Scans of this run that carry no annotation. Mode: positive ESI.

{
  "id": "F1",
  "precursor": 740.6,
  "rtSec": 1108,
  "peaks": [[670.2, 5], [622.0, 17], [619.5, 12], [612.6, 17], [605.9, 19], [583.1, 46], [582.0, 100], [581.0, 22], [571.4, 12], [547.6, 8], [546.0, 6], [529.0, 6], [485.8, 18], [274.2, 10]]
}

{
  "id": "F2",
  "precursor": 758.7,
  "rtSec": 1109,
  "peaks": [[740.5, 10], [503.7, 5], [502.7, 87], [460.4, 5], [429.7, 4], [428.8, 48], [372.4, 5], [358.5, 19], [354.8, 4], [312.4, 11], [298.4, 100], [296.9, 5], [280.9, 12], [266.8, 4]]
}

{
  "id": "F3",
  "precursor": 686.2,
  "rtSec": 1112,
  "peaks": [[462.3, 10], [461.1, 4], [446.9, 4], [430.8, 100], [429.8, 55], [428.8, 53], [372.7, 7], [360.5, 20], [359.7, 7], [358.7, 22], [356.8, 14], [355.9, 5], [354.8, 7]]
}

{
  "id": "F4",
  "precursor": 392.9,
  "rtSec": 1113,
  "peaks": [[280.8, 12], [279.7, 100], [278.7, 47], [261.4, 35], [260.4, 27], [167.6, 12], [166.7, 31], [150.8, 5], [149.9, 38], [148.8, 77], [112.4, 5]]
}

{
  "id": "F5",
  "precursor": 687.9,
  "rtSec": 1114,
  "peaks": [[669.4, 11], [653.7, 4], [463.6, 6], [463.0, 7], [462.0, 16], [448.6, 8], [447.7, 4], [446.7, 6], [445.8, 4], [432.8, 30], [431.7, 100], [430.8, 90], [429.8, 52], [428.8, 24], [375.6, 7], [362.4, 6], [361.4, 8], [360.5, 13], [359.4, 7], [357.8, 20], [356.8, 14], [298.2, 5]]
}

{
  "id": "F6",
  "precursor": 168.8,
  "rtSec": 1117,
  "peaks": [[168.8, 50], [150.6, 50], [140.6, 11], [122.8, 9], [108.7, 100], [85.7, 7]]
}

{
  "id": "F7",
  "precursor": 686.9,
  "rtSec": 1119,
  "peaks": [[668.6, 5], [462.4, 7], [431.8, 11], [430.7, 100], [429.8, 35], [428.8, 46], [372.9, 4], [360.4, 10], [359.6, 6], [358.6, 11], [356.8, 11], [355.9, 6], [354.9, 5]]
}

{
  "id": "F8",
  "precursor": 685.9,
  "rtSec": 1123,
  "peaks": [[667.6, 10], [461.6, 6], [460.7, 5], [444.7, 8], [430.8, 45], [429.8, 100], [428.8, 69], [373.4, 4], [360.5, 14], [359.4, 14], [358.5, 26], [357.8, 6], [356.7, 5], [355.7, 7], [354.8, 7]]
}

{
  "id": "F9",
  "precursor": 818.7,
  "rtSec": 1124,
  "peaks": [[818.3, 100], [804.9, 12], [801.1, 29], [778.3, 83], [773.5, 48], [757.6, 44], [754.1, 8], [735.5, 23], [719.2, 60], [715.1, 21], [699.8, 7], [668.3, 9], [665.0, 70], [636.9, 17], [629.1, 58], [624.8, 26], [562.3, 79], [489.2, 17], [427.7, 12], [380.1, 20]]
}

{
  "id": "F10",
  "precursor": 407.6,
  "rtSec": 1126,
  "peaks": [[407.9, 35], [389.9, 100], [389.0, 68], [378.3, 30], [375.8, 37], [371.8, 17], [370.4, 34], [359.1, 12], [344.8, 16], [313.7, 10], [305.7, 9], [294.6, 20], [292.4, 31], [278.6, 70], [277.8, 13], [277.0, 32], [275.1, 20], [260.4, 12], [230.7, 17], [166.8, 57], [164.8, 87], [110.5, 31]]
}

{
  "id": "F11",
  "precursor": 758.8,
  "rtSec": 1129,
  "peaks": [[740.5, 8], [503.8, 12], [502.7, 88], [460.4, 5], [429.9, 6], [428.8, 44], [359.5, 7], [358.5, 18], [355.0, 6], [312.6, 11], [299.4, 15], [298.4, 100], [297.2, 8], [282.5, 10], [280.8, 5], [266.7, 5]]
}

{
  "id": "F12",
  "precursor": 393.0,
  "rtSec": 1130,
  "peaks": [[364.9, 5], [346.6, 5], [280.6, 10], [279.7, 100], [278.8, 92], [277.6, 5], [262.5, 7], [261.5, 69], [260.4, 57], [258.8, 4], [180.7, 12], [168.6, 4], [167.6, 25], [166.7, 44], [163.7, 4], [162.9, 10], [150.9, 5], [149.9, 72], [148.9, 80], [113.5, 6], [112.3, 14]]
}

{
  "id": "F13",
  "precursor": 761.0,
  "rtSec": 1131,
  "peaks": [[505.7, 17], [504.8, 81], [503.9, 39], [502.7, 31], [462.2, 9], [431.8, 8], [430.8, 35], [429.7, 29], [428.6, 22], [372.2, 8], [360.5, 12], [358.4, 11], [356.6, 10], [314.5, 17], [313.4, 9], [312.5, 13], [300.5, 47], [299.6, 57], [298.5, 100], [297.5, 10], [282.4, 16], [267.7, 10]]
}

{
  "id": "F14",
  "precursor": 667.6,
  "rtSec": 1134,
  "peaks": [[659.3, 55], [634.1, 39], [630.6, 100], [601.3, 25], [596.3, 50], [488.2, 78], [439.7, 68]]
}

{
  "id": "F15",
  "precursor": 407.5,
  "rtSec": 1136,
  "peaks": [[407.9, 49], [392.6, 9], [390.2, 14], [389.6, 11], [388.8, 12], [376.0, 7], [372.1, 9], [370.8, 13], [369.8, 7], [361.4, 19], [351.3, 19], [334.6, 8], [306.7, 17], [300.2, 10], [294.8, 21], [278.6, 100], [276.5, 30], [260.4, 46], [166.7, 39], [164.9, 29], [149.9, 7], [148.9, 20]]
}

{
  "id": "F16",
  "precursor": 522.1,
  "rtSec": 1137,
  "peaks": [[521.8, 32], [505.7, 5], [504.5, 5], [422.7, 5], [409.7, 100], [395.5, 27], [390.7, 60], [351.4, 9], [301.7, 6]]
}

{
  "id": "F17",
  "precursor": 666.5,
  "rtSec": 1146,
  "peaks": [[623.1, 6], [609.0, 36], [597.6, 33], [573.1, 35], [570.2, 96], [529.6, 100], [517.4, 12], [458.7, 46]]
}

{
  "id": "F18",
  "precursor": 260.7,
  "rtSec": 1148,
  "peaks": [[260.9, 100], [242.7, 36], [242.0, 7], [232.9, 7], [232.2, 1], [228.9, 2], [225.8, 2], [224.5, 9], [223.6, 2], [217.1, 2], [212.8, 2], [206.8, 2], [199.8, 2], [196.8, 5], [192.7, 2], [184.8, 3], [182.7, 7], [135.7, 4]]
}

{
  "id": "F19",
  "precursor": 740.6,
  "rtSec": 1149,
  "peaks": [[724.1, 23], [723.1, 5], [708.1, 14], [697.2, 26], [583.2, 14], [582.6, 47], [581.8, 100], [575.8, 22], [513.1, 37]]
}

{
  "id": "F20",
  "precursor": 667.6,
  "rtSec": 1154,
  "peaks": [[650.1, 27], [647.2, 51], [622.6, 30], [488.1, 17], [453.0, 100], [314.6, 45]]
}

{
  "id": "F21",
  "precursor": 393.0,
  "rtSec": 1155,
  "peaks": [[280.7, 16], [279.7, 100], [278.7, 39], [262.6, 5], [261.5, 37], [260.6, 40], [168.7, 5], [167.6, 14], [166.6, 43], [162.8, 8], [150.9, 6], [149.9, 58], [148.9, 72], [112.5, 10]]
}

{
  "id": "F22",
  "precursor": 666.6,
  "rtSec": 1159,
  "peaks": [[622.9, 34], [610.0, 8], [609.1, 79], [463.9, 100]]
}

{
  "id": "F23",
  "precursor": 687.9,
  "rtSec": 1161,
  "peaks": [[687.7, 6], [669.6, 5], [463.2, 9], [462.2, 10], [432.7, 24], [431.8, 68], [430.7, 100], [429.7, 44], [428.8, 25], [374.8, 7], [361.2, 4], [360.5, 10], [359.6, 16], [358.5, 12], [356.8, 8]]
}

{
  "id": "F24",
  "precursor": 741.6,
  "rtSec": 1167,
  "peaks": [[741.7, 77], [732.0, 28], [723.8, 40], [710.9, 6], [696.1, 23], [692.4, 34], [639.2, 15], [593.5, 15], [583.9, 76], [583.1, 71], [528.8, 100], [497.7, 61], [218.7, 37]]
}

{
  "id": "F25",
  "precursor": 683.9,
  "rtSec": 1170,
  "peaks": [[460.7, 4], [428.8, 100], [372.5, 5], [370.9, 6], [358.4, 32], [354.8, 11], [284.5, 4]]
}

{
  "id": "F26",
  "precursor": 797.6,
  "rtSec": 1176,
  "peaks": [[780.3, 30], [736.0, 22], [724.8, 17], [682.1, 10], [589.7, 17], [429.8, 17], [410.3, 100], [378.0, 45]]
}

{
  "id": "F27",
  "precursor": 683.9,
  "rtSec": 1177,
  "peaks": [[684.1, 4], [460.3, 6], [428.7, 100], [372.5, 8], [358.4, 32], [354.8, 15], [298.5, 7], [284.7, 4]]
}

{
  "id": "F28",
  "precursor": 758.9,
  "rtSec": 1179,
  "peaks": [[740.7, 13], [534.3, 4], [503.7, 25], [502.7, 89], [429.7, 14], [428.8, 55], [414.8, 11], [372.3, 5], [359.3, 6], [358.5, 17], [354.8, 12], [313.6, 5], [312.5, 26], [299.5, 24], [298.4, 100], [284.5, 8], [282.4, 9], [280.9, 6], [268.6, 4]]
}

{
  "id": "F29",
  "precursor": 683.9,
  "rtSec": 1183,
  "peaks": [[683.7, 4], [460.2, 8], [428.7, 100], [372.5, 5], [358.4, 26], [354.8, 12]]
}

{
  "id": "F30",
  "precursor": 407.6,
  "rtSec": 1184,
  "peaks": [[399.1, 32], [389.6, 62], [388.9, 100], [376.8, 26], [363.0, 12], [349.0, 17], [345.2, 26], [343.5, 35], [341.3, 40], [294.6, 70], [279.1, 15], [278.5, 60], [268.9, 28], [260.0, 36], [246.8, 35], [226.5, 17], [206.7, 93], [166.2, 75], [164.9, 34], [148.9, 16], [128.6, 20], [126.9, 17]]
}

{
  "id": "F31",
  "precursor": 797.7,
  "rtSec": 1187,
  "peaks": [[779.1, 45], [767.4, 20], [683.4, 20], [654.1, 29], [650.7, 26], [634.6, 100], [361.0, 19]]
}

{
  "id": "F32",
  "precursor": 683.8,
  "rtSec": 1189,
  "peaks": [[460.4, 12], [444.6, 4], [428.7, 100], [386.4, 5], [372.4, 13], [358.4, 39], [354.8, 12]]
}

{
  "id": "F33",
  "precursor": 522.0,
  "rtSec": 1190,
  "peaks": [[522.1, 40], [505.8, 8], [504.7, 11], [503.8, 6], [492.4, 6], [409.6, 92], [395.3, 24], [390.7, 100], [389.4, 12], [365.8, 5], [350.6, 8], [332.8, 6], [301.6, 9], [300.2, 8], [298.4, 4], [297.5, 18], [278.3, 8]]
}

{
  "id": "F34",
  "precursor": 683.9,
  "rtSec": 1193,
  "peaks": [[684.1, 11], [460.5, 6], [428.7, 100], [386.3, 9], [372.4, 15], [358.5, 34], [357.9, 17], [354.6, 6], [298.4, 11], [284.6, 9]]
}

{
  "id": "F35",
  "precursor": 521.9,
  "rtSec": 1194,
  "peaks": [[522.0, 22], [505.4, 12], [409.6, 100], [407.7, 5], [404.4, 10], [395.3, 23], [390.8, 31], [300.5, 6], [298.3, 10], [253.6, 7]]
}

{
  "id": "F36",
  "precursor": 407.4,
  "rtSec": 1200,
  "peaks": [[392.9, 15], [389.9, 55], [388.7, 42], [386.8, 17], [372.2, 31], [363.7, 20], [346.4, 28], [333.2, 25], [328.0, 11], [320.3, 26], [294.5, 67], [281.8, 12], [278.7, 92], [276.6, 38], [258.0, 21], [219.7, 13], [196.8, 25], [182.8, 28], [166.6, 47], [164.9, 100], [164.0, 19], [148.9, 36]]
}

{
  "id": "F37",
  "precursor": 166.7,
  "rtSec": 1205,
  "peaks": [[166.8, 100], [152.4, 2], [148.8, 19], [147.9, 3], [138.7, 7], [134.9, 3], [134.2, 4], [125.1, 1], [120.8, 11], [119.9, 19], [110.8, 3], [109.9, 1], [92.9, 2]]
}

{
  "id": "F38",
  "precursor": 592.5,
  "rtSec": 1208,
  "peaks": [[562.4, 11], [548.6, 100], [490.2, 44], [465.9, 16]]
}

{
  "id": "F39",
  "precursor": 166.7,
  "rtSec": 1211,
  "peaks": [[166.9, 100], [165.0, 9], [162.8, 1], [153.5, 2], [149.6, 4], [148.7, 29], [148.0, 3], [138.8, 12], [138.2, 3], [124.9, 2], [122.7, 5], [120.8, 8], [119.8, 8], [110.6, 2], [108.9, 5], [106.6, 2], [96.6, 1], [83.6, 2], [80.4, 3]]
}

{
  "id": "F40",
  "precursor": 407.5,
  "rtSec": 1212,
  "peaks": [[407.2, 53], [390.0, 28], [389.2, 65], [379.6, 18], [375.6, 7], [372.4, 46], [361.7, 13], [333.3, 8], [321.5, 35], [317.7, 14], [294.6, 46], [294.0, 20], [278.6, 100], [276.4, 42], [260.3, 12], [212.8, 12], [182.0, 9], [166.7, 28], [164.8, 23], [148.7, 68], [145.7, 11], [132.6, 15]]
}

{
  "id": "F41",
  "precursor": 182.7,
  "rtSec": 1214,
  "peaks": [[182.8, 59], [168.6, 4], [164.7, 52], [154.7, 39], [150.6, 5], [136.9, 4], [124.8, 6], [122.8, 100], [120.8, 6]]
}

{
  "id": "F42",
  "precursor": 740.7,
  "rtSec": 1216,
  "peaks": [[725.4, 38], [723.0, 9], [683.7, 24], [648.3, 100], [583.0, 28], [582.1, 47], [579.7, 21], [498.2, 36], [451.1, 17], [296.8, 38]]
}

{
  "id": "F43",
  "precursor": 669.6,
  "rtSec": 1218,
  "peaks": [[661.4, 10], [646.6, 100], [637.6, 5], [602.0, 19], [557.2, 20], [536.6, 11], [447.0, 32]]
}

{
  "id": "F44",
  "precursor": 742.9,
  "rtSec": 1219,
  "peaks": [[743.1, 61], [725.5, 69], [709.8, 33], [707.3, 74], [687.3, 32], [672.7, 37], [652.8, 96], [628.3, 41], [585.0, 33], [579.7, 17], [520.6, 63], [480.0, 100], [460.9, 72], [406.7, 32], [382.5, 41], [358.0, 56], [278.2, 30]]
}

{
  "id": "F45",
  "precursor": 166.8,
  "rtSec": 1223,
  "peaks": [[166.8, 100], [152.4, 3], [149.6, 8], [148.8, 63], [148.1, 5], [138.7, 11], [134.5, 3], [124.8, 3], [122.8, 5], [120.6, 6], [119.8, 6], [106.7, 3]]
}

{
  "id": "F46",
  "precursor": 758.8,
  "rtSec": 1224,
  "peaks": [[740.5, 10], [534.3, 9], [503.7, 9], [502.7, 79], [460.5, 7], [429.8, 4], [428.8, 34], [414.8, 6], [359.6, 4], [358.5, 18], [357.9, 4], [354.7, 5], [312.5, 18], [299.5, 9], [298.5, 100], [296.8, 6], [282.6, 4], [280.8, 11], [266.8, 9]]
}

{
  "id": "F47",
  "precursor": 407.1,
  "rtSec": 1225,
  "peaks": [[407.0, 100], [397.5, 31], [389.5, 13], [388.5, 24], [374.5, 29], [356.9, 25], [346.7, 7], [334.8, 13], [304.5, 28], [295.2, 10], [292.0, 6], [280.1, 8], [278.6, 82], [276.5, 15], [259.9, 6], [247.2, 36], [168.0, 22], [166.6, 21], [165.0, 55], [148.8, 70], [128.5, 21], [127.9, 10]]
}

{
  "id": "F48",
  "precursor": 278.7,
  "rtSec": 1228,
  "peaks": [[279.0, 23], [276.8, 5], [261.7, 5], [260.8, 25], [260.1, 20], [250.9, 9], [246.0, 6], [240.9, 6], [232.7, 7], [220.9, 4], [218.9, 8], [209.9, 9], [204.4, 100], [203.8, 8], [166.7, 60], [166.0, 6], [162.8, 7], [148.8, 40], [140.6, 15], [112.5, 8]]
}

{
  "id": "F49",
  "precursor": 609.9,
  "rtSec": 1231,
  "peaks": [[609.7, 9], [576.7, 5], [386.4, 23], [385.7, 6], [372.3, 7], [370.7, 7], [354.8, 100], [298.6, 12], [284.6, 5], [238.4, 4]]
}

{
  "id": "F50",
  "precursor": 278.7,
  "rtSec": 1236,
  "peaks": [[279.0, 76], [261.7, 5], [260.2, 18], [250.5, 8], [231.8, 5], [228.5, 4], [217.4, 7], [214.8, 4], [204.5, 100], [203.6, 10], [200.2, 5], [180.4, 10], [166.6, 50], [162.9, 5], [148.8, 49], [142.4, 4], [81.8, 5]]
}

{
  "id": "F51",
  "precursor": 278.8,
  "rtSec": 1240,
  "peaks": [[278.9, 48], [260.7, 19], [250.7, 5], [209.4, 4], [204.5, 100], [203.6, 9], [166.5, 62], [163.0, 12], [148.8, 48], [123.0, 8], [108.8, 5], [104.4, 5]]
}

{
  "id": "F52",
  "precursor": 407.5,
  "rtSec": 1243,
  "peaks": [[404.2, 14], [388.5, 61], [379.1, 22], [361.6, 12], [340.0, 17], [330.1, 11], [305.7, 7], [300.5, 7], [297.7, 13], [294.8, 33], [280.8, 11], [278.8, 100], [277.9, 7], [275.9, 18], [261.5, 50], [260.3, 17], [218.5, 8], [182.2, 35], [166.5, 22], [164.9, 76], [163.0, 25], [149.0, 23]]
}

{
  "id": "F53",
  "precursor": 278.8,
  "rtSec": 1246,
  "peaks": [[278.9, 43], [261.5, 13], [260.5, 16], [250.9, 6], [242.8, 5], [236.9, 4], [222.5, 7], [210.0, 7], [204.4, 100], [190.7, 5], [180.8, 11], [178.4, 7], [166.5, 41], [151.4, 6], [148.9, 33], [113.9, 4]]
}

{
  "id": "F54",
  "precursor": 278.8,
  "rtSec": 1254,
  "peaks": [[278.9, 58], [260.7, 11], [259.9, 5], [250.8, 13], [249.9, 5], [242.9, 10], [232.7, 6], [222.5, 14], [220.5, 5], [204.4, 56], [203.5, 22], [193.9, 5], [178.7, 13], [166.7, 100], [148.8, 70], [142.4, 7], [138.7, 9], [128.5, 4], [122.8, 11]]
}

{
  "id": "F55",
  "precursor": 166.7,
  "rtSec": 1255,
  "peaks": [[166.8, 100], [164.9, 3], [148.7, 37], [147.6, 3], [138.8, 6], [134.7, 2], [130.7, 5], [120.8, 9], [119.8, 16], [110.7, 2], [106.9, 5]]
}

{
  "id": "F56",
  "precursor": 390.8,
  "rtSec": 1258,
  "peaks": [[278.6, 97], [277.6, 5], [260.3, 26], [180.6, 9], [166.6, 63], [162.9, 7], [148.9, 100], [112.5, 6]]
}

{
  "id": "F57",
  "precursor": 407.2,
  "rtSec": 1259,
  "peaks": [[407.0, 100], [393.6, 16], [389.7, 14], [388.9, 22], [388.2, 35], [380.2, 56], [371.8, 42], [365.4, 32], [362.1, 18], [350.7, 19], [336.0, 15], [330.4, 62], [292.8, 16], [288.6, 23], [280.5, 17], [278.3, 38], [276.4, 42], [187.8, 21], [180.7, 20], [166.7, 73], [148.8, 81], [118.7, 14]]
}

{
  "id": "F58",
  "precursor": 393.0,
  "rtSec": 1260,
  "peaks": [[280.7, 16], [279.7, 100], [278.7, 34], [261.4, 46], [260.5, 25], [181.0, 6], [168.8, 7], [167.6, 17], [166.6, 16], [162.9, 5], [150.8, 7], [149.9, 34], [148.9, 69]]
}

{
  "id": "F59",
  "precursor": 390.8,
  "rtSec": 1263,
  "peaks": [[278.6, 76], [260.5, 14], [259.8, 5], [166.6, 56], [162.9, 9], [148.9, 100]]
}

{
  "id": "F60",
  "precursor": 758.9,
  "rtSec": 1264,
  "peaks": [[758.8, 6], [740.6, 10], [503.8, 27], [502.7, 98], [460.8, 8], [429.8, 6], [428.7, 53], [414.9, 7], [372.4, 5], [359.4, 9], [358.4, 17], [354.5, 5], [330.5, 4], [313.7, 5], [312.7, 21], [299.5, 15], [298.5, 100], [297.5, 8], [284.5, 6], [282.6, 8], [280.9, 11], [266.8, 5]]
}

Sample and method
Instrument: LCQ Advantage
Run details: treatment: taurolithocholic acid (TLCA); run type: medium control
Title: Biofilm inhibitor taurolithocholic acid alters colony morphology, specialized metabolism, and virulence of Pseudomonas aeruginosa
